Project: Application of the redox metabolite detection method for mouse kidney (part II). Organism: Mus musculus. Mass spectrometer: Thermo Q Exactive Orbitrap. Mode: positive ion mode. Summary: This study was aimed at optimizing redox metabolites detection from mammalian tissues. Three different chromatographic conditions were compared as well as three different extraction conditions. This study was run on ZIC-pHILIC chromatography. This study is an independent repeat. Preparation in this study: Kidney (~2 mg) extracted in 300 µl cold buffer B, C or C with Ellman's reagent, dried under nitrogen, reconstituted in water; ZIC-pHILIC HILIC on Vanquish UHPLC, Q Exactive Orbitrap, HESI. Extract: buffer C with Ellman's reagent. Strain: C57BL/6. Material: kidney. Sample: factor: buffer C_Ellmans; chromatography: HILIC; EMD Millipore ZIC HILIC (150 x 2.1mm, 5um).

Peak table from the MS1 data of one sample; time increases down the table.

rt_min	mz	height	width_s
5.16	137.088	4.6e5	18
5.16	183.101	3.0e5	17
5.16	407.269	2.6e5	80
5.16	250.104	2.4e5	32
5.16	246.133	1.4e5	28
5.16	372.066	1.4e5	77
5.16	143.154	1.4e5	58
5.16	273.253	1.3e5	87
5.16	337.090	1.3e5	23
5.16	110.035	1.1e5	17
5.16	210.196	9.7e4	84
5.16	183.068	9.6e4	23
5.16	476.395	8.8e4	10
5.16	922.220	8.4e4	28
5.18	127.015	3.3e5	29
5.18	210.135	3.0e5	17
5.18	219.195	2.3e5	89
5.18	253.118	2.3e5	29
5.18	102.128	2.1e5	87
5.18	303.071	1.6e5	38
5.18	245.186	1.3e5	25
5.18	376.092	1.2e5	28
5.18	189.087	1.2e5	38
5.18	173.165	1.1e5	15
5.18	274.081	8.1e4	13
5.21	440.943	3.4e5	58
5.21	361.205	3.1e5	35
5.21	200.092	1.9e5	38
5.21	239.994	1.7e5	18
5.21	257.086	1.1e5	15
5.23	362.086	1.1e6	42
5.23	88.076	4.1e5	25
5.23	430.137	3.4e5	23
5.23	359.072	1.7e5	26
5.23	404.142	1.5e5	28
5.23	532.384	1.2e5	39
5.23	255.134	9.7e4	32
5.23	113.107	9.4e4	16
5.23	144.138	9.0e4	39
5.23	272.100	8.1e4	19
5.25	137.056	2.6e5	20
5.25	292.186	1.8e5	29
5.25	235.169	1.6e5	86
5.25	213.123	1.2e5	29
5.25	456.917	1.2e5	70
5.25	137.061	1.1e5	15
5.25	408.272	9.3e4	44
5.25	205.041	8.7e4	41
5.28	112.051	3.0e5	20
5.28	219.174	2.6e5	167
5.28	448.290	1.4e5	85
5.28	181.010	1.0e5	16
5.28	261.242	8.3e4	19
5.28	432.105	8.3e4	16
5.28	640.988	8.2e4	13
5.30	328.011	1.2e5	83
5.30	116.107	1.1e5	26
5.30	296.063	7.9e4	12
5.33	197.078	1.2e5	13
5.33	169.097	1.0e5	32
5.33	117.102	9.5e4	15
5.35	137.002	3.1e5	28
5.35	160.025	1.4e5	22
5.38	137.041	8.6e5	6
5.38	200.128	5.6e5	19
5.38	173.092	3.5e5	22
5.38	244.111	2.9e5	20
5.38	448.363	2.8e5	28
5.38	320.207	2.7e5	19
5.38	311.040	2.6e5	15
5.38	228.098	2.4e5	29
5.38	335.006	2.3e5	18
5.38	364.136	1.8e5	19
5.38	337.004	1.2e5	19
5.38	180.110	8.1e4	10
5.40	340.082	9.1e5	26
5.40	178.086	3.8e5	19
5.40	313.139	1.3e5	37
5.43	256.096	4.1e5	22
5.43	151.096	1.4e5	67
5.45	144.095	3.1e5	10
5.45	129.066	1.5e5	28
5.45	170.165	8.9e4	26
5.47	275.157	1.6e5	12
5.47	457.080	1.2e5	15
5.47	144.112	1.2e5	12
5.47	396.167	1.0e5	12
5.50	332.147	3.8e5	12
5.50	132.096	1.9e5	12
5.50	338.161	1.9e5	19
5.50	209.092	1.9e5	21
5.50	159.019	1.6e5	16
5.50	328.175	1.3e5	37
5.52	144.096	4.6e5	21
5.52	117.139	1.3e5	18
5.52	111.055	1.3e5	28
5.52	635.021	1.2e5	18
5.52	84.081	1.1e5	16
5.52	122.069	1.0e5	22
5.52	140.070	8.1e4	16
5.52	555.171	8.0e4	10
5.55	144.107	4.8e5	13
5.55	244.129	2.3e5	22
5.55	370.233	1.6e5	18
5.55	144.148	1.4e5	13
5.55	411.147	1.4e5	12
5.55	144.092	1.1e5	18
5.55	415.042	9.3e4	32
5.57	180.087	3.6e5	23
5.57	287.196	3.2e5	13
5.57	523.107	2.7e5	15
5.57	85.028	2.2e5	12
5.57	255.118	1.9e5	12
5.57	310.130	1.8e5	22
5.57	293.065	1.6e5	15
5.57	424.198	1.3e5	13
5.57	326.181	1.0e5	16
5.57	233.042	9.4e4	15
5.60	226.025	1.3e6	22
5.60	321.042	9.8e5	18
5.60	528.246	5.6e5	15
5.60	226.118	4.0e5	20
5.60	146.106	3.3e5	21
5.60	320.045	2.6e5	18
5.60	230.095	2.4e5	40
5.60	418.137	2.1e5	12
5.60	127.039	1.9e5	25
5.60	522.111	1.8e5	12
5.60	527.249	1.7e5	12
5.60	146.109	1.7e5	19
5.60	150.077	1.6e5	23
5.60	92.110	1.4e5	21
5.60	362.121	1.4e5	13
5.60	297.058	1.3e5	86
5.60	242.150	1.2e5	15
5.60	429.157	8.3e4	12
5.62	335.138	2.9e5	15
5.62	352.124	8.9e4	28
5.62	350.326	8.2e4	31
5.64	419.133	6.6e5	15
5.64	557.224	3.5e5	12
5.64	676.209	2.6e5	15
5.64	337.016	2.2e5	19
5.64	163.060	1.7e5	23
5.64	162.098	1.4e5	13
5.64	399.019	1.2e5	19
5.67	442.209	1.0e6	19
5.67	414.177	9.9e5	16
5.67	316.086	7.3e5	19
5.67	229.118	5.8e5	26
5.67	259.103	4.8e5	22
5.67	121.028	3.7e5	42
5.67	241.999	3.7e5	19
5.67	441.213	3.4e5	18
5.67	172.115	2.9e5	19
5.67	413.181	2.6e5	13
5.67	195.086	2.2e5	19
5.67	133.099	1.6e5	21
5.67	339.027	1.2e5	7
5.67	356.229	9.9e4	31
5.69	162.131	4.2e5	4
5.69	344.118	3.7e5	21
5.69	196.060	3.0e5	41
5.69	152.071	2.8e5	19
5.69	602.012	1.3e5	7
5.72	119.085	4.0e5	40
5.72	75.031	1.4e5	9
5.72	343.121	1.2e5	19
5.74	151.144	7.9e5	13
5.74	204.108	6.1e5	20
5.74	146.980	3.8e5	12
5.74	471.153	2.3e5	7
5.74	204.105	2.1e5	9
5.74	213.116	1.8e5	19
5.74	325.143	1.2e5	92
5.77	163.073	1.1e6	25
5.77	162.022	6.1e5	20
5.77	159.117	4.1e5	66
5.77	102.055	2.6e5	19
5.77	199.169	1.4e5	161
5.79	186.112	1.0e6	18
5.79	233.113	4.9e5	23
5.79	137.040	4.0e5	10
5.79	194.084	3.1e5	12
5.79	409.183	1.6e5	98
5.79	251.185	1.5e5	124
5.82	85.028	1.3e6	10
5.82	206.039	8.5e5	87
5.82	617.179	3.2e5	22
5.82	777.245	2.9e5	16
5.84	204.200	6.7e5	18
5.84	342.177	3.8e5	16
5.84	127.061	3.6e5	18
5.86	130.086	1.2e6	18
5.86	144.065	8.5e5	20
5.86	127.073	8.4e5	13
5.86	112.050	4.8e5	16
5.86	279.101	2.9e5	13
5.86	427.108	2.0e5	15
5.89	138.043	1.1e6	28
5.89	205.121	9.8e5	20
5.89	388.219	7.7e5	12
5.89	102.091	4.3e5	13
5.89	100.112	4.2e5	23
5.89	357.188	2.2e5	10
5.91	303.191	5.6e5	13
5.94	137.051	6.0e5	13
5.94	270.084	5.0e5	20
5.94	204.094	2.9e5	13
5.94	709.023	2.2e5	13
5.99	118.051	1.1e6	12
5.99	576.128	3.4e5	12
6.01	367.005	1.3e6	22
6.03	118.099	1.2e6	18
6.03	247.237	9.8e5	18
6.03	191.175	7.6e5	21
6.03	219.097	7.0e5	12
6.03	176.139	6.6e5	15
6.06	236.162	1.1e6	18
6.06	575.125	9.8e5	22
6.06	121.094	7.1e5	18
6.06	161.096	7.1e5	115
6.06	271.093	6.8e5	19
6.06	141.066	6.6e5	9
6.08	118.070	1.2e6	13
6.08	119.093	1.0e6	23
6.08	140.068	6.7e5	22
6.08	123.055	4.9e5	19
6.08	384.213	4.9e5	9
6.08	400.183	3.5e5	9
6.11	257.147	1.2e6	19
6.11	352.244	9.3e5	13
6.11	199.180	6.3e5	377
6.11	73.089	2.2e5	18
6.13	365.228	7.8e5	16
6.13	246.108	5.1e5	13
6.13	433.331	4.0e5	50
6.13	315.149	3.0e5	13
6.13	309.042	2.7e5	12
6.13	91.769	2.6e5	29
6.16	131.162	8.5e5	34
6.18	179.107	6.7e5	173
6.18	733.255	4.1e5	29
6.18	308.047	3.2e5	12
6.21	218.139	7.8e5	21
6.21	104.053	6.9e5	19
6.21	210.061	5.6e5	34
6.21	497.134	4.8e5	15
6.23	288.191	3.8e5	6
6.25	448.363	2.4e5	22
6.28	131.053	2.7e5	10
6.28	243.053	2.2e5	13
6.28	248.007	2.2e5	68
6.28	236.222	1.7e5	79
6.30	172.060	1.2e6	13
6.30	387.176	1.0e6	13
6.30	867.190	6.1e5	13
6.30	171.076	3.3e5	9
6.30	144.065	3.2e5	36
6.30	360.362	2.8e5	68
6.30	102.055	1.8e5	10
6.33	359.145	8.0e5	15
6.33	268.104	5.0e5	27
6.33	227.043	4.1e5	9
6.33	129.066	3.0e5	18
6.33	434.099	3.0e5	10
6.33	203.102	2.6e5	16
6.33	782.567	2.4e5	10
6.33	342.118	2.1e5	7
6.33	227.079	2.0e5	12
6.33	251.139	1.9e5	19
6.33	159.028	1.6e5	10
6.33	166.107	1.4e5	10
6.33	572.488	1.4e5	34
6.33	170.970	1.0e5	9
6.33	332.134	9.4e4	9
6.35	161.092	5.0e5	15
6.35	136.062	4.8e5	93
6.35	160.017	4.5e5	15
6.35	147.076	3.0e5	18
6.35	219.195	2.5e5	92
6.35	228.232	2.4e5	93
6.35	421.335	2.3e5	87
6.35	72.081	2.3e5	6
6.35	506.053	2.2e5	9
6.35	403.232	1.9e5	18
6.35	136.022	1.8e5	92
6.35	171.100	1.7e5	7
6.35	174.124	1.6e5	13
6.35	249.146	1.4e5	15
6.35	303.191	1.4e5	9
6.35	179.048	1.2e5	10
6.35	314.160	1.1e5	24
6.35	86.060	8.5e4	33
6.38	144.982	1.2e6	89
6.38	176.128	6.5e5	16
6.38	286.139	4.8e5	16
6.38	148.060	4.2e5	21
6.38	420.198	3.5e5	21
6.38	704.578	3.2e5	49
6.38	258.108	3.0e5	24
6.38	163.133	2.3e5	92
6.38	152.128	2.1e5	96
6.38	517.429	1.7e5	90
6.38	360.201	1.6e5	16
6.38	304.300	9.2e4	47
6.40	406.208	6.9e5	18
6.40	251.069	3.7e5	15
6.40	318.191	2.9e5	13
6.40	361.040	2.6e5	13
6.40	203.139	2.4e5	19
6.40	619.163	2.2e5	46
6.40	272.125	1.8e5	10
6.40	315.166	1.8e5	19
6.40	333.202	1.7e5	13
6.40	158.117	1.6e5	34
6.40	152.071	1.5e5	15
6.40	224.083	1.3e5	16
6.40	128.071	1.1e5	24
6.40	205.082	1.1e5	15
6.40	378.042	1.0e5	9
6.40	360.178	9.4e4	12
6.40	538.004	8.8e4	13
6.40	317.149	8.7e4	50
6.40	200.184	8.6e4	85
6.40	532.384	8.5e4	16
6.43	238.099	3.8e5	73
6.43	806.569	3.1e5	82
6.43	146.081	1.7e5	22
6.43	227.064	1.2e5	7
6.43	259.111	1.2e5	15
6.43	434.334	1.1e5	87
6.43	786.599	8.2e4	15
6.43	236.113	7.9e4	15
6.45	361.016	5.6e5	18
6.45	288.144	2.5e5	12
6.45	114.055	2.1e5	16
6.45	545.461	1.3e5	68
6.45	340.393	1.3e5	52
6.45	274.164	1.2e5	13
6.45	380.241	8.6e4	56
6.45	601.334	8.6e4	12
6.48	316.175	8.3e5	18
6.48	205.047	8.0e5	55
6.48	212.104	4.1e5	16
6.48	174.128	1.5e5	87
6.48	237.196	1.4e5	92
6.48	184.108	1.3e5	21
6.50	355.113	3.2e5	16
6.50	266.074	3.2e5	24
6.50	342.213	2.8e5	19
6.50	319.136	2.6e5	16
6.50	445.179	2.4e5	22
6.50	240.096	2.3e5	28
6.50	171.138	1.6e5	90
6.50	365.193	1.4e5	13
6.50	246.133	1.3e5	21
6.50	290.123	1.2e5	19
6.50	448.290	1.1e5	36
6.50	205.042	1.1e5	42
6.50	437.346	1.0e5	19
6.50	492.405	9.6e4	37
6.50	808.580	8.5e4	21
6.53	119.016	1.0e6	13
6.53	407.269	2.6e5	65
6.53	141.066	2.0e5	25
6.53	371.128	1.7e5	16
6.53	289.212	1.5e5	21
6.53	231.170	1.4e5	21
6.53	427.074	1.3e5	25
6.53	412.055	1.0e5	10
6.53	157.097	9.1e4	13
6.55	423.197	8.5e5	27
6.55	218.113	7.0e5	15
6.55	284.196	4.9e5	101
6.55	201.087	4.6e5	16
6.55	231.000	3.6e5	18
6.55	138.059	3.2e5	18
6.55	265.013	2.8e5	16
6.55	136.043	2.6e5	16
6.55	343.161	2.5e5	15
6.55	466.203	2.4e5	21
6.55	186.112	2.2e5	21
6.55	130.061	1.8e5	22
6.55	391.126	1.5e5	10
6.55	465.169	1.4e5	13
6.55	178.086	1.0e5	15
6.55	273.253	9.8e4	85
6.55	426.198	9.7e4	13
6.55	439.012	9.3e4	9
6.55	198.112	8.6e4	46
6.55	202.107	7.9e4	22
6.55	385.255	7.9e4	19
6.58	112.050	1.2e6	19
6.58	249.101	1.2e6	40
6.58	267.155	1.2e6	24
6.58	186.076	1.2e6	25
6.58	508.275	9.5e5	18
6.58	190.107	7.4e5	154
6.58	199.063	6.1e5	16
